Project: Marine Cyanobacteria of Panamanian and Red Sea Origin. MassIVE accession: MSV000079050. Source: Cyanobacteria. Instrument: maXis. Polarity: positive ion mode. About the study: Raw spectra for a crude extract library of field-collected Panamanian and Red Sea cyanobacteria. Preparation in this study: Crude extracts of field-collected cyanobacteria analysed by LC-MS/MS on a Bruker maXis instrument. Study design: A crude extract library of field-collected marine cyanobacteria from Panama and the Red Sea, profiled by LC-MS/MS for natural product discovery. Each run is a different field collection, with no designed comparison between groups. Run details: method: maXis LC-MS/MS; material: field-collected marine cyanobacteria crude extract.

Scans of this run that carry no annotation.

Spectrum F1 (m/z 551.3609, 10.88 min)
Vs >60%: [549.342 551.356]
M 5-25%: [121.062 133.103 135.116 139.076 146.114 149.131 151.075 161.058 167.069 171.118 173.128 185.081 186.085 207.065 235.119 255.210 379.216 510.387 513.426 535.405 536.419 548.410 548.479 548.567 549.251 549.492]

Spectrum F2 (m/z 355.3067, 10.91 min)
Vs >60%: [355.304]
S 25-60%: [353.286]
M 5-25%: [109.100 123.118 137.135 151.146]
W <5%: [95.086 133.066 137.093 149.132 161.100 173.134 193.197 203.171 305.320 331.292 353.345]

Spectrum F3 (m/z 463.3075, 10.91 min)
Vs >60%: [463.303]
M 5-25%: [95.087 101.044 109.101 124.079 131.082 141.075 173.031 173.093 190.096 349.733 351.178 366.300 367.298 368.311 423.271 423.322 424.276 425.285 443.347 445.348 446.376 461.297 461.351]
W <5%: [137.135 183.115 441.297 446.335]

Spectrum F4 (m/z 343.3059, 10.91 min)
Vs >60%: [343.303]
M 5-25%: [341.288]
W <5%: [97.102 111.118 189.179 314.163 340.146]

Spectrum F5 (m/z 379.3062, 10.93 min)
Vs >60%: [377.287 379.303]
M 5-25%: [123.116 135.117 149.023 149.131 177.168 329.319]
W <5%: [107.086 109.100 119.086 121.100 133.102 137.129 163.059 163.150 165.077 165.160 175.146 177.073 194.123 203.183 207.210 215.169 273.267 359.160 377.154 377.339]

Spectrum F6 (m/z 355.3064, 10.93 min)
Vs >60%: [355.304]
S 25-60%: [353.288]
M 5-25%: [137.135 313.291]
W <5%: [95.085 97.103 109.099 123.118 135.123 139.156 151.156 205.192 279.116 292.279 303.297 304.301 305.323 331.296 332.304 352.929 353.337]

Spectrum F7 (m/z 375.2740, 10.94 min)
Vs >60%: [375.273]
S 25-60%: [133.100 149.022 163.058 372.314]
M 5-25%: [105.073 121.104 148.034 149.132 152.155 157.101 159.119 161.039 164.061 167.032 175.058 177.074 189.164 191.090 219.126 225.134 229.204 271.237 333.174 357.150 357.272 373.193 373.267]

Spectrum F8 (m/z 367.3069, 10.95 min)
Vs >60%: [367.303]
S 25-60%: [365.287]
M 5-25%: [95.084 107.084 109.101 121.101 135.117 137.133 149.131 317.320]
W <5%: [105.033 105.068 110.102 123.118 133.098 136.121 147.119 150.133 151.152 161.134 177.162 178.165 189.162 194.206 205.194 233.226 261.262 365.194]

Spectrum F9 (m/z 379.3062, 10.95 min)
Vs >60%: [377.286 379.302]
M 5-25%: [109.102 121.101 123.116 147.116 149.023 150.031 163.148 177.075]
W <5%: [110.102 117.074 119.083 135.114 145.099 149.131 162.046 163.058 175.149 176.065 189.163 191.087 207.211 219.121 275.280 324.923 327.307 329.322]

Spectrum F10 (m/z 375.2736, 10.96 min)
Vs >60%: [149.023 167.031]
S 25-60%: [109.102 113.042 117.068 119.085 134.020 137.135 149.129 161.043 162.045 163.146 175.059 176.067 177.166 178.075 189.063 191.090 203.178 205.098 217.102 219.129 292.262 331.246 357.065 358.290 373.179 373.348]

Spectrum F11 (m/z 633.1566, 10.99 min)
Vs >60%: [633.151]
S 25-60%: [559.267 619.295]
M 5-25%: [82.898 110.109 223.154 235.147 251.091 307.173 372.113 373.111 374.101 459.215 477.232 513.230 522.286 531.353 560.264 572.402 578.303 584.397 587.274 605.272 630.398 630.518 631.329 631.431 631.591]

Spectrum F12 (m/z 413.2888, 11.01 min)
Vs >60%: [413.287]
S 25-60%: [411.272 411.315]
M 5-25%: [121.097 123.114 147.117 163.055 168.059 170.108 173.131 194.196 205.193 206.113 257.228 270.226 289.252 307.801 325.205 358.083 365.275 369.315 375.272 377.320 395.334 410.328]

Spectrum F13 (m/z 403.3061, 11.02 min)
Vs >60%: [401.342 403.302]
S 25-60%: [401.286]
M 5-25%: [107.082 109.102 119.085 123.113 133.099 135.117 145.102 151.153 159.120 161.128 162.135 163.058 173.133 175.110 189.068 191.177 203.173 215.180 275.183 353.321 365.283 383.330 385.304 385.356 387.363]

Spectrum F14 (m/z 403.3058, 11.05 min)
Vs >60%: [403.301]
S 25-60%: [401.287]
M 5-25%: [119.083 121.102 133.097 135.117 145.100 159.116 161.041 175.053 175.107 177.163 189.072 190.075 191.087 201.158 225.127 243.206 353.322 365.285 400.332 401.339]
W <5%: [95.087 149.132 161.135 197.136 205.102 255.206]

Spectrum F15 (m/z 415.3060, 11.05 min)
Vs >60%: [413.281 415.302]
S 25-60%: [377.287]
M 5-25%: [105.072 109.102 123.115 135.061 145.100 159.119 175.054 176.150 227.101 243.119 257.141 301.288 313.208 313.293 365.323 375.262 376.269 395.292 396.331 397.351 398.298 411.990 412.322 412.384 413.396]

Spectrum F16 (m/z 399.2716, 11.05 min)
Vs >60%: [399.269]
S 25-60%: [175.058]
M 5-25%: [117.067 135.114 137.048 145.105 147.113 149.089 149.141 156.126 158.105 161.046 163.058 171.117 173.095 173.134 193.194 201.079 203.085 217.202 301.136 327.210 351.302 381.316 382.274 396.334 397.256 397.348]

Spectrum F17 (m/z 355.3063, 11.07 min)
Vs >60%: [355.303]
M 5-25%: [95.086 109.102 123.116 331.297 353.287]
W <5%: [93.072 97.100 101.042 107.088 110.102 111.117 137.134 137.151 147.080 150.158 151.144 153.164 165.166 171.118 183.123 303.310 305.313 313.152 313.289 331.331 332.306 353.148]

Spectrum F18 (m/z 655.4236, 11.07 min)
Vs >60%: [655.416]
M 5-25%: [135.116 187.075 205.088 242.131 279.086 321.166 322.168 337.268 353.160 394.220 460.322 551.267 554.359 575.270 622.277 628.470 652.413 652.571 653.290 653.388 653.433 653.493]
W <5%: [371.210 445.324 516.261 619.437 652.664]

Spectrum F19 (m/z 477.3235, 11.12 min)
Vs >60%: [477.320]
M 5-25%: [153.056 379.300 381.320 437.283 475.399]
W <5%: [109.102 123.116 136.107 151.060 161.046 163.065 171.057 227.178 253.071 329.269 365.195 365.252 377.285 380.300 435.264 438.282 439.299 457.329 459.366 461.282 461.340 475.368]

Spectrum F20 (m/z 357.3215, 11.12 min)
Vs >60%: [355.302 357.318]
M 5-25%: [111.115 123.117 125.131]
W <5%: [94.064 95.083 97.099 109.101 119.053 131.068 138.141 140.048 167.180 188.998 231.174 254.867 283.171 299.236 335.691 339.363 355.232]

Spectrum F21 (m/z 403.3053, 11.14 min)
Vs >60%: [403.302]
S 25-60%: [401.287]
M 5-25%: [177.162 353.318 365.286 385.344 401.344]
W <5%: [119.084 129.068 135.114 145.098 149.136 159.117 161.130 165.069 173.130 175.056 179.052 185.136 189.073 203.087 217.106 217.194 219.029 257.219 271.243 273.174 357.320]

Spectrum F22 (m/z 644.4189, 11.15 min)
Vs >60%: [644.413]
S 25-60%: [234.148 477.314]
M 5-25%: [145.064 174.065 177.091 223.095 243.944 263.144 274.148 280.154 291.196 300.117 302.136 320.146 379.232 391.225 453.294 472.270 473.288 474.280 533.304 534.302 578.793 586.403 641.327 641.454 642.455]

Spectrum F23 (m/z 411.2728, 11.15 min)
Vs >60%: [411.269]
S 25-60%: [130.086 145.105 167.905 258.138 361.160 391.357 397.336 408.340 409.253 409.351]
M 5-25%: [95.088 183.112 271.148 312.089 367.284 373.353 393.352]

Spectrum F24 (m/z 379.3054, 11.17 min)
Vs >60%: [379.302]
S 25-60%: [377.288]
M 5-25%: [109.100 119.086 121.101 123.116 135.116 137.132 149.131 177.072]
W <5%: [93.068 95.083 107.087 111.118 122.103 133.105 147.116 163.060 163.151 165.164 177.165 191.085 203.176 233.222 327.301 331.335 360.288 377.182]

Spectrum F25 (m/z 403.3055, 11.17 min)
Vs >60%: [403.303]
S 25-60%: [401.287]
M 5-25%: [107.085 111.117 133.104 149.134 151.073 189.076 365.283 367.333 383.322 385.350]
W <5%: [121.100 123.114 135.119 148.122 175.058 187.153 189.163 192.094 201.162 203.187 205.100 231.207 238.947 329.222 384.268 386.355]

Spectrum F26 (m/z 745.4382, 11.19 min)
Vs >60%: [567.295 745.431]
S 25-60%: [369.310]
M 5-25%: [277.116 279.904 295.167 357.323 365.279 367.297 377.289 378.289 379.301 380.304 381.316 389.288 391.304 392.305 393.311 403.299 405.313 471.171 494.258 539.295 566.288 568.294 743.428 743.476 743.571]

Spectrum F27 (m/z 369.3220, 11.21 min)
Vs >60%: [367.304 369.317]
M 5-25%: [95.085 107.086 109.100 121.100 123.118 135.115 163.149 317.320]
W <5%: [101.040 111.119 119.056 125.133 137.132 147.117 151.150 165.164 183.119 189.128 203.145 206.199 235.241 249.260 257.104 257.189 318.327 353.325]

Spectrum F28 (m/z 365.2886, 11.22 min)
Vs >60%: [365.285]
M 5-25%: [95.084 109.100 121.098 122.101 123.115 149.133 150.023 151.148 157.086 177.161 191.187 207.208 247.235 291.317 316.307 317.322 362.341 363.274 363.342]
W <5%: [235.247 363.164]

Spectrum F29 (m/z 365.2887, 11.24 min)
Vs >60%: [365.285]
M 5-25%: [67.910 91.053 107.084 109.098 135.116 149.132 152.155 163.149 165.164 179.191 205.195 233.228 260.235 261.260 362.341 363.286]
W <5%: [95.087 105.034 111.112 121.104 191.174 305.316 363.344]

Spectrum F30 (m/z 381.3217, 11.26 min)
Vs >60%: [379.303 381.319]
M 5-25%: [95.086 107.085 109.101 123.115 135.117 137.133 163.148 177.163]
W <5%: [112.120 121.102 124.118 147.083 147.117 149.132 151.152 161.131 173.101 180.185 189.163 191.181 205.191 233.239 247.238 262.261 273.262 331.337]

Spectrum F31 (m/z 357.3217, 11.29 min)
Vs >60%: [357.318]
S 25-60%: [355.304]
M 5-25%: [109.104 111.116 112.122 125.133 139.148]
W <5%: [64.981 97.102 106.069 121.098 150.138 167.181 185.141 285.247 305.313 331.315 335.921 339.360 355.137]

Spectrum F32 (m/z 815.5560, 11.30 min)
Vs >60%: [413.268 815.547]
S 25-60%: [414.271 429.240]
M 5-25%: [301.137 311.301 367.306 381.325 403.304 404.310 415.267 423.267 425.285 426.289 427.302 427.396 429.319 430.251 443.293 563.462 615.383 797.537 798.542 799.560]
W <5%: [302.148 420.323 423.311 771.538]

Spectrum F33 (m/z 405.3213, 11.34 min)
Vs >60%: [405.318]
S 25-60%: [403.302]
M 5-25%: [95.087 121.098 133.103 145.099 147.059 161.039 163.058 165.161 171.118 175.054 175.146 203.095 217.023 229.202 309.089 355.331 387.301 402.367]
W <5%: [114.902 143.084 163.147 167.094 219.212 318.226 347.189 353.310]

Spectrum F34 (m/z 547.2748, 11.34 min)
Vs >60%: [547.269]
M 5-25%: [201.169 215.088 227.090 255.173 326.170 342.275 407.288 458.216 462.268 473.196 474.199 476.220 487.245 488.219 489.225 504.242 505.253 515.229 516.246 532.236 545.380 545.456 545.485]
W <5%: [163.154 349.157 461.207 492.290]

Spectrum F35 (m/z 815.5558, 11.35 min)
Vs >60%: [413.265 429.239 815.546]
S 25-60%: [414.268 427.297 429.314]
M 5-25%: [184.071 261.155 301.142 415.277 419.333 420.347 421.355 425.285 426.289 427.356 427.392 428.298 430.244 430.326 431.238 431.324 771.512 772.522 787.529 797.536 798.545]
W <5%: [367.304]

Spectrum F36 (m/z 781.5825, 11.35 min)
Vs >60%: [391.301 393.316 413.267]
S 25-60%: [394.319]
M 5-25%: [149.024 301.142 389.286 390.290 392.305 395.331 414.271 415.273 781.578]
W <5%: [189.015 219.212 261.254 341.311 379.305 388.360 396.342 401.297 404.298 405.318 415.306 416.319 427.296 429.315 431.265]

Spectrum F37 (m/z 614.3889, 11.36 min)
Vs >60%: [614.382]
S 25-60%: [263.059 319.013 344.989 569.239]
M 5-25%: [105.033 149.023 235.027 249.042 251.033 267.052 281.066 291.088 301.003 302.997 311.257 316.120 320.011 326.982 328.980 337.018 346.983 362.999 457.116 459.111 460.117 571.246 612.882]

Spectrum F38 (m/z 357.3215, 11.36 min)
Vs >60%: [357.319]
S 25-60%: [355.304]
M 5-25%: [305.317]
W <5%: [99.043 109.101 139.147 175.119 215.202 239.193 245.193]

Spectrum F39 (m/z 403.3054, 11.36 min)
Vs >60%: [403.303]
M 5-25%: [109.100 123.115 135.118 147.115 151.060 163.060 165.072 167.053 175.149 187.145 189.070 189.168 191.177 201.161 202.084 215.082 233.124 259.149 353.325 355.095 355.339 367.335 383.268 386.344 400.363 401.285 401.342]

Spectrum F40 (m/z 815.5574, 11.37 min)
Vs >60%: [413.267 429.241]
S 25-60%: [427.304 429.315 815.547]
M 5-25%: [301.140 414.268 415.292 425.284 428.303 430.242 813.531]
W <5%: [159.122 161.044 324.143 379.306 407.335 421.349 422.351 424.351 425.356 426.291 427.351 427.395 430.325 431.233 431.332 437.286]

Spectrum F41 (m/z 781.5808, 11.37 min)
Vs >60%: [391.300 393.319 413.267]
S 25-60%: [392.305 395.334]
M 5-25%: [149.023 301.140 389.287 390.290 394.321 396.337 405.317 414.271 415.275]
W <5%: [95.091 189.016 217.108 343.336 388.358 390.368 404.302 406.327 407.333 413.368 415.301 777.572 779.579 781.576]

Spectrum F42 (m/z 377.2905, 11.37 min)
Vs >60%: [377.287]
M 5-25%: [95.085 105.074 107.087 119.081 121.103 133.099 135.119 136.086 149.041 151.056 157.103 161.107 163.062 177.072 181.069 189.163 191.091 203.176 219.210 247.242 259.243 329.316 375.199 375.333 375.381]

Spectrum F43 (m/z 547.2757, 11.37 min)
Vs >60%: [547.272]
S 25-60%: [521.289]
M 5-25%: [111.121 145.103 195.122 266.137 431.276 434.250 435.217 435.254 436.249 447.229 460.264 461.225 463.252 473.199 475.232 476.233 477.261 487.245 504.248 516.249 517.265 520.247 529.359 544.450 545.376 545.481]

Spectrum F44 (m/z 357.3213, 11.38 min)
Vs >60%: [357.320]
M 5-25%: [355.300]
W <5%: [80.095 111.120 171.084 209.142 217.170 273.221 305.322]

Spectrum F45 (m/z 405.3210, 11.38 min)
Vs >60%: [405.318]
S 25-60%: [403.303]
M 5-25%: [125.129 135.118 149.136 161.135 163.057 167.049 175.147 177.071 191.085 367.342]
W <5%: [97.068 121.099 133.071 149.031 163.153 167.071 176.068 178.087 189.075 189.164 191.153 201.180 215.176 273.253 355.343 356.352]

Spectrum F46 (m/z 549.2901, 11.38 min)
Vs >60%: [549.286]
M 5-25%: [435.253 436.252 447.215 521.294 547.270 547.471]
W <5%: [133.101 146.120 202.119 275.183 405.210 421.248 433.211 434.245 448.217 460.228 461.232 474.209 475.212 476.228 491.251 517.250 520.248 531.442 546.425 546.524 547.365]

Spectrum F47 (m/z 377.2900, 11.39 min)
Vs >60%: [377.287]
S 25-60%: [109.102 149.039]
M 5-25%: [107.087 121.104 122.113 123.116 133.098 135.118 136.121 147.114 148.033 161.136 163.060 163.148 177.162 239.194 329.323 374.339]

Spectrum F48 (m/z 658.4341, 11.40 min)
Vs >60%: [658.431]
M 5-25%: [147.116 174.057 228.135 230.130 246.148 256.136 267.189 274.145 292.152 310.161 324.698 352.177 371.236 374.170 374.246 375.215 426.266 442.287 486.287 487.291 538.380 546.309 596.332 598.417 600.422 639.210 641.516]

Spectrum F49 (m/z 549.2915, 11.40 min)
Vs >60%: [549.287]
M 5-25%: [433.201 435.253 436.256 447.217 521.290 522.292 547.266]
W <5%: [133.099 175.109 248.130 266.137 419.225 421.231 434.246 448.225 461.231 462.237 487.204 489.260 490.264 506.262 516.252 517.258 519.272 520.246 523.289 534.259]

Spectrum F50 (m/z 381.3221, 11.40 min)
Vs >60%: [381.318]
S 25-60%: [379.303]
M 5-25%: [109.101 123.115 161.134 163.154]
W <5%: [97.101 107.083 113.042 121.100 122.106 133.102 135.117 137.133 149.134 150.136 159.117 175.143 177.164 191.189 219.210 233.224 259.243 331.339 333.352 365.318 378.279 379.365]

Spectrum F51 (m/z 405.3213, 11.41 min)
Vs >60%: [405.318]
S 25-60%: [403.304]
M 5-25%: [97.102 119.081 135.116 147.115 149.024 149.132 161.137 163.149 173.134 261.253]
W <5%: [105.036 105.069 109.104 113.131 167.037 177.075 177.169 189.073 203.086 223.113 231.134 259.244 356.331 367.290 389.242 391.354]
